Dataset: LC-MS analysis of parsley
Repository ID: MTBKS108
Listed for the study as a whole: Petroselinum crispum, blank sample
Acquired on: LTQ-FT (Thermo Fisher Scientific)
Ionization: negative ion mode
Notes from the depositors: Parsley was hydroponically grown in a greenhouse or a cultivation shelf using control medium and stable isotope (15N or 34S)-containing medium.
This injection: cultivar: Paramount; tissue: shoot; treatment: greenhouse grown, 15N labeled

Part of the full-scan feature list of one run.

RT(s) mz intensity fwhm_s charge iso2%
1985 775.2763 1.1e4 16 - -
1989 809.2699 5.9e4 23 1 -
1989 343.1036 5.7e4 29 1 -
1989 521.1805 3.1e4 16 - -
1989 883.3075 3.1e4 15 1 -
1989 539.1644 2.9e4 19 - -
1989 381.1770 2.7e4 30 1 -
1989 495.2075 2.0e4 26 - -
1989 589.2310 1.2e4 29 - -
1989 567.1913 1.2e4 19 - -
1989 723.2722 1.1e4 23 - -
1993 197.0458 3.3e4 23 - -
1993 555.1926 2.6e4 19 1 -
1993 611.2158 2.2e4 30 - -
1993 541.1803 2.1e4 19 - -
1993 837.3106 1.2e4 29 - -
1993 911.3002 1.0e4 23 - -
1997 251.1139 2.0e4 26 - -
1997 403.1243 1.5e4 33 - -
1997 581.2452 1.3e4 23 - -
1997 449.1096 1.0e4 18 - -
2000 325.0964 6.9e4 26 1 -
2000 395.1861 1.8e4 15 - -
2004 469.1928 8.4e4 24 1 -
2004 749.2523 2.5e4 18 - -
2004 457.1933 1.8e4 14 - -
2004 625.2716 1.6e4 21 - -
2004 463.1442 1.6e4 24 - -
2004 411.1874 1.4e4 18 - -
2007 417.1097 6.3e4 20 1 -
2007 771.3297 6.1e4 30 1 -
2007 405.1402 3.6e4 24 1 -
2007 599.1978 3.1e4 34 - -
2007 549.1103 2.2e4 39 1 -
2007 359.1349 2.1e4 42 - -
2007 901.3491 1.3e4 14 - -
2007 977.3525 1.0e4 16 - -
2011 925.2804 5.7e4 17 1 -
2011 841.2642 4.0e4 17 1 -
2011 325.1506 2.9e4 20 1 -
2011 703.3037 2.4e4 13 - -
2011 893.3521 1.7e4 14 - -
2011 537.1852 1.4e4 61 1 -
2011 785.3053 1.2e4 23 - -
2011 784.3002 1.1e4 13 - -
2011 521.1232 1.1e4 23 - -
2011 416.1130 1.0e4 14 - -
2014 549.1818 5.2e4 27 1 -
2014 873.3208 3.7e4 19 1 -
2014 927.3195 2.7e4 16 1 -
2014 769.3125 2.5e4 20 1 -
2014 603.2138 1.3e4 26 - -
2014 869.2845 1.1e4 19 - -
2017 903.3678 1.1e5 23 - -
2017 791.3185 8.0e4 16 1 -
2017 569.2090 4.9e4 20 1 -
2017 843.3134 3.9e4 16 1 -
2017 884.3453 3.6e4 12 - -
2017 725.2136 3.4e4 34 1 -
2017 845.3270 3.3e4 20 1 -
2017 947.3643 2.9e4 16 1 -
2017 917.3489 2.0e4 12 - -
2017 605.2267 1.5e4 19 - -
2017 827.3594 1.5e4 23 - -
2017 1103.3615 1.4e4 19 - -
2017 513.2160 1.0e4 28 - -
2020 367.1611 1.1e5 17 1 -
2020 413.1665 1.0e5 17 1 -
2020 465.1618 8.2e4 24 1 -
2020 539.1984 7.2e4 20 1 -
2020 419.1560 3.9e4 24 1 -
2020 801.3021 2.6e4 20 1 -
2020 679.2073 1.9e4 46 1 -
2020 499.2027 1.5e4 20 - -
2020 787.3232 1.0e4 23 - -
2023 409.1695 2.3e4 61 - -
2023 493.1935 2.0e4 28 - -
2023 491.1427 1.8e4 24 - -
2023 667.2447 1.8e4 18 - -
2023 792.1260 1.5e4 33 - -
2023 507.2053 1.2e4 17 - -
2023 497.1913 1.0e4 20 - -
2027 793.1222 4.8e4 41 1 -
2027 377.1819 4.1e4 44 1 -
2027 421.1718 4.0e4 47 1 -
2027 483.1736 1.8e4 18 - -
2027 541.2140 1.4e4 35 1 -
2031 645.2606 1.0e5 18 1 -
2031 489.1622 3.5e4 18 1 -
2031 727.3015 3.1e4 18 1 -
2031 731.2588 2.0e4 19 1 -
2031 601.2099 1.1e4 28 - -
2035 595.2609 1.1e5 18 1 -
2035 487.1462 5.5e4 22 1 -
2035 809.3075 2.9e4 31 - -
2035 549.2551 2.6e4 18 - -
2035 435.1507 2.1e4 24 - -
2035 501.2191 1.8e4 22 - -
2035 617.2209 1.8e4 18 - -
2035 389.1455 1.4e4 29 - -
2035 639.2079 1.2e4 18 - -
2038 481.2277 4.7e4 18 1 -
2038 495.2075 4.1e4 20 1 -
2038 649.2374 4.1e4 16 - -
2038 535.2063 3.8e4 18 1 -
2038 489.2225 3.3e4 20 - -
2038 447.1876 3.2e4 20 - -
2038 551.1977 3.1e4 24 - -
2038 957.3849 2.4e4 20 1 -
2038 457.1347 2.4e4 26 - -
2038 647.2239 2.3e4 26 1 -
2038 669.2591 1.7e4 14 - -
2038 919.3015 1.5e4 16 - -
2042 881.3295 4.0e4 24 1 26
2042 781.2716 1.6e4 21 1 -
2042 959.3970 1.4e4 24 1 -
2042 475.1535 1.1e4 20 - -
2045 739.2682 4.2e4 15 - -
2045 673.2932 2.9e4 16 1 -
2045 753.2785 1.8e4 20 - -
2045 951.3011 1.3e4 16 - -
2045 321.1191 1.0e4 30 - -
2047 853.3344 7.2e4 20 1 -
2047 621.2407 4.3e4 16 1 -
2047 467.1322 3.6e4 23 1 32
2047 494.1516 3.4e4 20 - -
2047 529.1304 3.2e4 20 1 -
2047 447.1150 2.6e4 30 - -
2047 495.1464 2.4e4 20 1 -
2047 515.2342 1.7e4 23 - -
2047 627.2865 1.5e4 25 - -
2047 545.1517 1.5e4 38 - -
2047 191.0563 1.3e4 27 - -
2047 561.1190 1.3e4 20 - -
2047 916.2280 1.2e4 10 - -
2047 519.1655 1.0e4 20 - -
2050 369.1769 1.2e5 20 1 -
2050 855.3137 7.8e4 16 1 11
2050 323.1713 5.4e4 19 1 -
2050 579.1554 3.0e4 53 1 20
2050 619.1837 2.6e4 30 - -
2050 953.3502 2.5e4 16 1 -
2050 745.2620 2.5e4 22 1 -
2050 513.2193 2.4e4 20 1 -
2050 581.2466 1.8e4 23 1 -
2050 955.3640 1.6e4 16 - -
2050 877.2935 1.5e4 13 1 -
2050 879.2686 1.3e4 10 - -
2050 1023.3572 1.3e4 10 - -
2050 465.1704 1.2e4 20 - -
2052 299.1139 6.9e4 23 1 -
2052 747.2362 4.4e4 14 1 -
2052 375.1662 3.2e4 19 - -
2052 423.1878 2.6e4 29 1 -
2052 361.1501 2.6e4 33 1 -
2052 511.2037 2.2e4 19 - -
2052 793.3150 2.2e4 23 - -
2052 563.2344 1.5e4 22 - -
2052 467.2089 1.5e4 24 - -
2052 723.3139 1.3e4 11 - -
2052 313.0933 1.2e4 26 - -
2055 541.2485 7.5e4 14 - -
2055 591.1936 3.5e4 20 1 -
2055 637.2375 1.7e4 17 - -
2055 357.1193 1.1e4 32 - -
2058 315.0722 1.2e5 37 1 -
2058 625.2722 1.9e4 21 - -
2058 291.1404 1.7e4 15 - -
2061 521.1871 9.2e4 24 1 -
2061 481.1348 3.3e4 29 1 -
2061 395.1562 2.7e4 19 - -
2061 307.1222 2.3e4 19 - -
2061 349.1502 1.9e4 19 - -
2061 587.1258 1.5e4 23 - -
2061 467.1845 1.3e4 23 - -
2065 577.1774 9.0e4 20 1 -
2065 817.2032 8.7e4 13 1 -
2065 771.1988 8.3e4 13 1 -
2065 475.1846 8.2e4 16 1 -
2065 411.1695 6.3e4 16 1 -
2065 593.1505 3.9e4 20 1 -
2065 205.0770 1.8e4 17 - -
2065 557.1886 1.6e4 23 - -
2065 275.0774 1.0e4 25 - -
2068 407.1561 8.0e4 36 1 -
2068 395.1927 5.9e4 17 1 -
2068 879.3556 3.4e4 14 - -
2068 565.1779 2.2e4 31 - -
2068 387.1304 2.0e4 31 1 -
2068 567.2297 1.8e4 13 - -
2068 607.2620 1.6e4 30 - -
2068 605.1720 1.4e4 25 - -
2068 483.1723 1.4e4 22 - -
2068 349.1872 1.4e4 17 - -
2068 611.2915 1.3e4 13 - -
2071 425.1667 1.3e5 17 1 -
2071 379.1612 1.2e5 17 1 -
2071 323.1348 5.6e4 21 1 -
2071 799.3686 3.3e4 17 - -
2071 687.3126 3.2e4 14 - -
